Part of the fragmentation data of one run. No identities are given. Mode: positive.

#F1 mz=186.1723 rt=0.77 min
very strong: 102.9565 / 105.9375 / 115.9353 / 118.0595 / 125.9839 / 128.9626 / 141.9547 / 143.9577 / 146.0596 / 146.1239 / 147.0634 / 155.9774 / 156.0370 / 165.9883 / 167.9371 / 170.0554. strong: 143.0758 / 155.0296.

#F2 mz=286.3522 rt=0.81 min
very strong: 145.9748 / 146.1215 / 201.1830 / 215.1995 / 216.9192 / 239.1464 / 244.0388 / 251.1613 / 269.9793 / 276.9513. strong: 115.9696 / 158.8080 / 269.1365.

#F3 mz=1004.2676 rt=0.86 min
very strong: 943.9839. strong: 300.8597 / 451.9630 / 565.1317 / 616.8312 / 675.6771 / 729.9284 / 782.1846 / 844.2757 / 898.7908 / 944.2017 / 945.0394 / 946.0306 / 949.8409. medium: 485.0373 / 637.6953 / 694.9594 / 749.8228 / 928.1724 / 931.8980 / 944.1222 / 944.4890 / 944.9631 / 945.4126 / 945.9694 / 951.0371.

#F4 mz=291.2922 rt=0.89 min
very strong: 160.1314 / 273.2148. strong: 79.9061 / 136.0737 / 136.8198 / 152.8866 / 158.1196 / 165.0207 / 217.8549 / 221.0322 / 230.9682 / 274.2229. medium: 142.1657 / 289.1216.

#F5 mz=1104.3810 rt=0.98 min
very strong: 183.0997. strong: 163.9516 / 184.0986 / 226.1347 / 591.7994 / 628.8131 / 679.8885 / 710.7789 / 743.2720 / 747.8465 / 765.8220 / 798.3100 / 846.7579 / 882.8815 / 891.4332 / 922.0421 / 924.1398 / 927.7604 / 943.0039 / 944.0099 / 948.1740 / 1036.8298 / 1067.3813 / 1102.0063. medium: 570.8173 / 769.3170 / 886.7227 / 1019.9405 / 1101.5374. weak: 1009.7672.

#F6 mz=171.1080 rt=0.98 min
very strong: 107.0874 / 109.9789 / 130.9678 / 132.0026 / 135.9277 / 150.9763 / 151.0692 / 152.9483 / 154.9653. strong: 154.0551.

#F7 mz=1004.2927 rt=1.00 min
very strong: 943.9976. strong: 337.0843 / 337.9323 / 422.8548 / 539.9017 / 602.8333 / 670.8607 / 791.3489 / 843.8369 / 866.7455 / 872.3663 / 875.7369 / 877.1683 / 878.8486 / 905.7540 / 913.8621 / 916.4924 / 922.0304 / 944.0983 / 944.3734 / 945.0161 / 946.0067 / 947.0840 / 949.8170 / 975.8270. medium: 338.8913 / 418.8913 / 756.9064 / 951.4120 / 964.8629 / 1001.4138.

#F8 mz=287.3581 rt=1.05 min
very strong: 285.2757. strong: 94.0759 / 139.1148 / 144.0986 / 170.0632 / 229.1214 / 231.0650 / 273.2288. medium: 127.8848 / 175.0104 / 175.0289 / 231.8127 / 246.0665 / 265.9860 / 268.1972 / 269.1756 / 285.2172 / 285.7416.

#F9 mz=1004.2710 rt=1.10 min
very strong: 943.9922. strong: 361.9013 / 404.9713 / 419.9136 / 500.0057 / 643.3045 / 653.8696 / 679.5923 / 813.0212 / 838.4346 / 887.8836 / 895.2564 / 939.2980 / 944.0972 / 949.1599. medium: 477.4683 / 691.8781 / 713.8159 / 761.8237 / 818.9550 / 825.3046 / 880.0572 / 884.9868 / 908.9294 / 937.9143 / 940.2435 / 944.9993 / 946.0040 / 947.0585 / 988.3839. weak: 1001.9542.

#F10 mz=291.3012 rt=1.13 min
very strong: 160.1328. strong: 128.1077 / 128.9513 / 137.0178 / 142.1283 / 144.0986 / 157.0877 / 196.8911 / 206.9957 / 246.9694 / 274.1670 / 274.2243 / 289.2097. medium: 102.0259 / 184.8391 / 229.1154 / 251.1298 / 273.2183 / 289.2435.

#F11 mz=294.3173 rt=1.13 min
very strong: 160.1342. strong: 161.1368 / 209.9922 / 226.8802. medium: 101.0595 / 101.0735 / 142.1207 / 180.1408 / 183.0984 / 234.9008 / 259.2057 / 275.2058 / 276.1704.

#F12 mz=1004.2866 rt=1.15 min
very strong: 943.9911. strong: 362.9621 / 780.8163 / 945.0042. medium: 269.8846 / 473.1222 / 505.0730 / 526.8240 / 560.0961 / 598.8434 / 640.5474 / 690.7538 / 722.0103 / 774.4246 / 781.0443 / 790.8113 / 804.7880 / 826.6604 / 866.6513 / 915.9500 / 922.0541 / 941.7455 / 944.0611 / 946.0001 / 986.8276. weak: 774.5242 / 949.3812.

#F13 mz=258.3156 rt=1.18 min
very strong: 115.0736 / 125.0944 / 130.0495 / 143.1115 / 144.9933 / 205.7695 / 215.2054 / 217.9814 / 238.2243 / 241.2217 / 242.1466 / 255.7162. strong: 95.0860 / 215.0157 / 242.9274. medium: 111.1421 / 236.2262.

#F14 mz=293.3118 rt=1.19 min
very strong: 160.1315 / 232.0462 / 273.2180. strong: 105.9334 / 124.1150 / 143.1283 / 145.1827 / 158.1118 / 183.0983 / 201.0505 / 208.8722 / 226.8803 / 259.1129 / 275.8935 / 276.1011 / 276.9449 / 291.2215. medium: 180.9590 / 269.9827 / 278.9750.

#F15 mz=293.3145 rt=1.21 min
very strong: 135.0869 / 160.1334. strong: 115.0459 / 116.1069 / 125.8500 / 129.0554 / 147.0804 / 149.0414 / 157.0030 / 159.9058 / 164.9953 / 170.8869 / 180.1676 / 183.0958 / 234.1088 / 258.0123 / 273.1600 / 273.2126. medium: 220.8994.

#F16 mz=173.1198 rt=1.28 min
very strong: 96.0156 / 107.0730 / 114.0875 / 128.9536 / 128.9830 / 142.9783 / 147.9842 / 152.9655 / 156.9578. strong: 146.9911.

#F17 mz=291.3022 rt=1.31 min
very strong: 112.1134 / 145.0053 / 160.1355 / 187.9931 / 273.2230. strong: 133.0757 / 217.9374 / 230.0200 / 237.1324 / 251.9725 / 253.1045 / 289.3148. medium: 161.8059 / 234.7333.

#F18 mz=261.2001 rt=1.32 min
very strong: 119.0192 / 134.9321 / 139.0422 / 168.0764 / 192.1130 / 197.1118 / 205.0253 / 232.1493. strong: 223.0456. medium: 216.0587.

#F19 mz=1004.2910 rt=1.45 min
very strong: 943.9958. strong: 355.2477 / 402.4529 / 467.7364 / 600.8998 / 642.5278 / 753.4720 / 850.9430 / 910.9645 / 944.2137 / 944.9916 / 949.4729. medium: 198.8755 / 353.2966 / 614.2642 / 886.7460 / 926.1790 / 943.6758 / 944.1342 / 944.2809 / 945.9692 / 948.3758.

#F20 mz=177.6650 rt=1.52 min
very strong: 78.9858 / 139.9634 / 141.9558 / 176.1284. strong: 106.9886 / 130.1335 / 140.1023 / 141.0885 / 158.1144 / 158.9613 / 159.9662 / 160.9390. medium: 142.0117 / 150.0279.

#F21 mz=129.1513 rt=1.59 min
very strong: 127.0402 / 127.0739. strong: 82.9728.

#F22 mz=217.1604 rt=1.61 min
very strong: 128.9423 / 147.0079 / 167.9706 / 176.8737 / 215.1237. strong: 119.0582 / 183.1065.

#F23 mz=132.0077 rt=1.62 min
very strong: 113.9635. strong: 81.4053 / 90.5036 / 98.5096. medium: 128.5472. weak: 125.4775.

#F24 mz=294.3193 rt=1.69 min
very strong: 100.0758 / 130.0472 / 160.1320 / 190.1214 / 232.9653. strong: 123.1106 / 140.1116 / 161.1283 / 174.9868 / 201.9372 / 235.1357 / 255.2677 / 269.8747 / 277.1765 / 278.1413 / 280.9156 / 292.0929. medium: 161.9754.

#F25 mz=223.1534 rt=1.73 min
very strong: 141.9595. strong: 159.9710 / 161.9627 / 162.9873 / 181.9854 / 182.9745 / 189.1322 / 200.9770 / 203.9042 / 204.0178 / 207.9098 / 212.0065 / 221.1121. medium: 97.9692 / 202.0786.

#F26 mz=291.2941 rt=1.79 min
very strong: 139.0383 / 160.1322 / 273.2200. strong: 123.0445 / 140.1046 / 142.1258 / 158.1193 / 174.9684 / 186.9278 / 193.9928 / 200.8530 / 217.9256 / 233.1537 / 234.0539 / 249.9614 / 289.2300.

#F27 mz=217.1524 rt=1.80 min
very strong: 110.9513 / 125.9839 / 126.9752 / 129.9814 / 144.0843 / 144.1010 / 155.8159 / 168.9183 / 201.1520.

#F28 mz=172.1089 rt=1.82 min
very strong: 110.9785 / 122.0379 / 128.0199 / 130.9678 / 131.9292 / 136.9362.

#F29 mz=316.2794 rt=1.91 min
very strong: 99.0416 / 115.0801 / 159.0565 / 209.0735 / 216.1201 / 238.9989 / 243.0051 / 256.2703 / 269.0290 / 269.8814 / 275.0409 / 286.0648 / 314.1137.

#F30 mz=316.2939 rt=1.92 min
very strong: 116.0383 / 153.9762 / 202.8942 / 216.1289 / 216.9955 / 223.1050 / 241.0581 / 241.1878 / 255.1344 / 267.8977 / 286.1759 / 314.0714. strong: 218.9372 / 314.1102.

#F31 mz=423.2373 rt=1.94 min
very strong: 223.0902 / 291.0910 / 292.0864. strong: 139.0375 / 163.0383 / 181.0447 / 181.9426 / 209.8655 / 215.0713 / 222.7990 / 250.0842 / 280.9626 / 290.9212 / 317.3097 / 334.0482 / 335.1729 / 336.1826 / 353.0538 / 357.1970 / 358.2093 / 374.4619 / 382.2331 / 386.0118 / 398.2336 / 400.9658 / 402.9443 / 421.3093. medium: 179.9167 / 313.2011 / 380.1315.

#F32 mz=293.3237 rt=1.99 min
very strong: 139.0385 / 140.1093 / 160.1362 / 291.0868. strong: 79.0246 / 98.0953 / 102.9606 / 123.0466 / 137.0247 / 141.0033 / 144.0508 / 145.0532 / 160.8960 / 161.1308 / 165.0514 / 193.9955 / 195.1000 / 196.9944 / 210.0325 / 215.1733 / 216.9983 / 219.1727 / 224.0361 / 225.9581 / 249.1002 / 250.2068 / 254.9118 / 256.0058 / 273.0776 / 273.2188 / 274.0155 / 276.8884 / 285.0929 / 291.2292. medium: 76.0412 / 162.0768.

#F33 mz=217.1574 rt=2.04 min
very strong: 139.9068 / 156.0644 / 157.0877 / 174.9894 / 185.2369 / 198.8980 / 210.9592 / 215.0799. medium: 176.9240.

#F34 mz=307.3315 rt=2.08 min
very strong: 159.8756 / 223.0929 / 305.1532 / 305.2411. strong: 127.0379 / 130.0562 / 169.1614 / 187.0719 / 214.8960 / 217.1214 / 239.1248 / 241.9174 / 244.9877 / 247.0537 / 270.8823 / 305.1855.

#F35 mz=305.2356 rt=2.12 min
very strong: 137.0606. strong: 116.8541 / 163.0840 / 181.0660 / 182.0660 / 187.1074 / 225.0558 / 227.1141 / 248.1152 / 259.0616 / 262.8962 / 262.9995 / 285.2677 / 285.3114. medium: 139.1477 / 144.0198.

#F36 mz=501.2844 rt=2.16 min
very strong: 122.0379 / 125.0789 / 137.0621 / 149.0682 / 153.0418 / 167.0488 / 181.0848 / 184.8581 / 189.8555 / 195.0918 / 197.0755 / 203.0586 / 241.0982 / 249.1223 / 276.0119 / 286.9944 / 298.1396 / 300.8944 / 308.2173 / 348.8604 / 365.7842 / 368.1550 / 377.2430 / 386.2151 / 387.3851 / 398.0586 / 410.9840 / 413.2540 / 414.1808 / 441.2955 / 441.8474 / 454.1358 / 479.1572 / 484.8929 / 491.9152 / 498.6546.

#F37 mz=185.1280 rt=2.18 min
very strong: 141.9578. strong: 112.9556 / 113.8985 / 113.9676 / 116.9617 / 123.0821 / 124.0574 / 124.1372 / 125.0589 / 127.0740 / 128.9537 / 128.9853 / 142.9648 / 143.9590 / 143.9961 / 145.9293 / 146.0375 / 153.0531 / 159.9702 / 160.9693 / 161.9756 / 168.9650 / 169.0788 / 169.1228 / 170.0580 / 171.0716 / 183.0958. medium: 97.9674 / 125.9907 / 139.0352 / 141.0885 / 145.9653 / 149.0585 / 163.9415 / 164.1122 / 165.0873.

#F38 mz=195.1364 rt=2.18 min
very strong: 123.0423 / 133.0849 / 138.0632 / 138.9578 / 154.0330 / 174.9764 / 177.1280 / 179.1090. strong: 140.0670. medium: 157.0105.

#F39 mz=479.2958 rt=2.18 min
very strong: 209.0784 / 227.0892 / 281.1018. strong: 107.0484 / 137.0645 / 150.9739 / 151.0375 / 153.0567 / 170.0556 / 178.0693 / 185.0069 / 185.0758 / 191.0637 / 194.0622 / 204.0778 / 207.9789 / 211.0258 / 228.1018 / 252.1053 / 266.0317 / 279.0216 / 282.0943 / 283.1011 / 293.1109 / 299.1104 / 311.1165 / 317.1255 / 335.1036 / 348.9051 / 391.2207 / 392.9582 / 411.0890 / 415.0884 / 441.1034 / 465.0812. medium: 353.0165.

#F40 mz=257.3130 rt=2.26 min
very strong: 131.0042 / 149.1337 / 153.1230 / 163.0789 / 163.1501 / 167.0410 / 168.9235 / 197.0057 / 197.9955 / 211.0489 / 215.0333 / 237.2212 / 241.0103 / 255.2361. strong: 213.1874 / 215.0770. medium: 157.1226.

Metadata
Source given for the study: Homo sapiens
Instrument: maXis
Title: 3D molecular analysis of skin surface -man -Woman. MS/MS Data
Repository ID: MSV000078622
